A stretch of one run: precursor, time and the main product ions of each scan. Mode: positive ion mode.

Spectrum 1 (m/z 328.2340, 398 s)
82.065; 685 / 83.069; 22 / 91.054; 10 / 93.070; 67 / 94.065; 11
109.067; 12 / 124.076; 82 / 154.123; 118 / 155.128; 12 / 164.144; 999
165.146; 80 / 190.123; 33 / 228.175; 21 / 246.185; 623 / 247.189; 77

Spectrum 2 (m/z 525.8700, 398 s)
114.093; 999 / 114.100; 318 / 115.095; 109 / 196.168; 137 / 212.173; 106
213.199; 101 / 228.159; 282 / 228.171; 113 / 265.228; 111 / 265.237; 88
266.211; 100 / 268.212; 254 / 268.724; 155 / 296.245; 272 / 302.747; 91
341.236; 142 / 359.779; 90 / 368.782; 236 / 378.322; 171 / 397.310; 180
425.324; 305 / 453.358; 90 / 459.858; 137 / 491.391; 96 / 492.384; 139
498.263; 84 / 510.397; 85 / 511.412; 87

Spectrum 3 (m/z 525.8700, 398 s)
114.092; 999 / 132.099; 121 / 166.126; 90 / 196.174; 64 / 228.157; 187
228.173; 94 / 267.214; 73 / 268.215; 270 / 268.713; 66 / 276.731; 92
279.208; 103 / 296.247; 137 / 302.752; 81 / 303.233; 66 / 303.245; 132
304.754; 72 / 322.254; 88 / 341.250; 116 / 359.282; 86 / 359.775; 74
368.289; 71 / 396.817; 95 / 397.303; 167 / 425.332; 108 / 433.842; 78
446.307; 63 / 492.406; 69 / 510.393; 105

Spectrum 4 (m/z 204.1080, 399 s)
77.039; 192 / 79.055; 350 / 83.085; 48 / 104.051; 41 / 105.035; 999
105.070; 46 / 106.038; 33 / 116.066; 29 / 122.061; 273 / 122.067; 108
128.062; 37 / 129.069; 32 / 131.082; 31 / 142.075; 27 / 142.082; 50
144.090; 47 / 148.036; 105 / 157.102; 238 / 161.043; 197 / 161.096; 41
162.053; 163 / 163.058; 80 / 172.129; 35 / 175.057; 102 / 175.072; 34
176.068; 126 / 177.071; 65 / 177.082; 40

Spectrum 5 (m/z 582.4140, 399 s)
114.091; 999 / 196.169; 176 / 228.158; 322 / 228.175; 198 / 268.213; 212
279.213; 223 / 296.251; 235 / 324.774; 376 / 341.238; 220 / 352.782; 474
353.281; 252 / 359.286; 302 / 359.790; 642 / 360.291; 176 / 395.218; 184
416.335; 318 / 425.320; 494 / 425.824; 461 / 453.358; 194 / 473.375; 295
481.875; 295 / 482.367; 459 / 509.890; 381 / 510.399; 272 / 510.906; 221
516.403; 262 / 516.893; 353 / 573.431; 413

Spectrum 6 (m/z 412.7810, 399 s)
100.117; 166 / 114.090; 999 / 114.100; 211 / 131.090; 138 / 138.126; 146
149.020; 295 / 149.028; 264 / 155.131; 487 / 164.154; 147 / 166.123; 222
196.171; 451 / 208.074; 142 / 210.149; 219 / 212.176; 138 / 213.195; 146
228.159; 152 / 240.208; 168 / 248.160; 235 / 250.182; 253 / 265.227; 231
266.206; 247 / 266.220; 409 / 279.201; 179 / 323.308; 165 / 373.145; 679
378.321; 141 / 379.297; 147 / 379.329; 201

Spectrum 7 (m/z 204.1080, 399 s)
77.037; 69 / 77.043; 122 / 79.055; 354 / 91.055; 35 / 104.050; 24
105.034; 999 / 115.053; 43 / 115.062; 35 / 119.087; 36 / 122.060; 293
128.059; 36 / 129.068; 88 / 141.068; 37 / 142.081; 113 / 143.082; 44
144.092; 37 / 147.024; 114 / 147.033; 32 / 148.034; 152 / 157.102; 645
161.043; 434 / 162.050; 496 / 163.056; 82 / 163.066; 39 / 172.124; 109
175.057; 300 / 176.065; 321 / 177.075; 194

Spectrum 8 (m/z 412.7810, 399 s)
100.114; 332 / 114.092; 999 / 115.096; 109 / 121.100; 98 / 138.124; 92
138.130; 107 / 138.137; 95 / 149.021; 220 / 149.028; 202 / 151.118; 92
155.128; 227 / 166.122; 251 / 190.156; 102 / 196.175; 314 / 210.148; 255
213.196; 158 / 220.187; 197 / 228.152; 101 / 248.219; 211 / 265.228; 307
266.209; 96 / 266.219; 158 / 358.269; 92 / 373.142; 261 / 378.302; 102
378.320; 96 / 379.307; 151 / 397.303; 148

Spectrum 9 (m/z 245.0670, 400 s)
82.068; 420 / 105.037; 410 / 117.079; 693 / 129.068; 760 / 141.078; 380
143.087; 760 / 143.946; 306 / 145.071; 455 / 145.100; 447 / 146.094; 283
147.104; 403 / 155.093; 268 / 157.098; 507 / 159.120; 373 / 160.112; 432
163.083; 372 / 164.058; 403 / 174.091; 314 / 174.132; 313 / 176.070; 470
188.149; 999 / 199.104; 497 / 202.156; 343 / 215.109; 350 / 216.166; 448
216.175; 276 / 231.102; 597 / 231.207; 298

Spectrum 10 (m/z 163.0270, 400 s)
91.054; 40 / 103.058; 12 / 104.066; 14 / 115.054; 86 / 116.060; 14
117.069; 50 / 117.078; 11 / 119.086; 279 / 128.063; 40 / 129.066; 17
129.075; 13 / 130.077; 19 / 130.086; 13 / 147.027; 999 / 148.033; 749
149.034; 27 / 149.043; 12

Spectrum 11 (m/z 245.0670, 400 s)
93.073; 364 / 109.102; 305 / 133.108; 244 / 137.092; 336 / 142.074; 305
143.093; 450 / 145.069; 492 / 145.078; 294 / 145.087; 435 / 146.103; 770
147.103; 245 / 147.110; 923 / 158.101; 259 / 159.086; 534 / 160.111; 407
161.123; 579 / 163.058; 252 / 170.112; 381 / 174.092; 999 / 174.125; 275
186.062; 359 / 188.103; 445 / 198.119; 359 / 199.102; 587 / 203.101; 473
203.172; 420 / 217.189; 351 / 231.104; 290

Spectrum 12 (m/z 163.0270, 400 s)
91.055; 54 / 91.061; 14 / 103.055; 20 / 104.064; 21 / 115.053; 62
115.060; 22 / 117.070; 34 / 119.086; 232 / 120.091; 22 / 121.013; 12
128.062; 41 / 129.070; 79 / 130.078; 24 / 147.027; 999 / 148.034; 713
149.035; 41 / 161.041; 12

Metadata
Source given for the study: cover crops
Preparation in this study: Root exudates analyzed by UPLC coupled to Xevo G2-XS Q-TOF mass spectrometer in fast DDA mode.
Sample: material: root exudate
Title: CoverCrop RootExudates LCMS/MS DDA
Tags: cover crops
Accession: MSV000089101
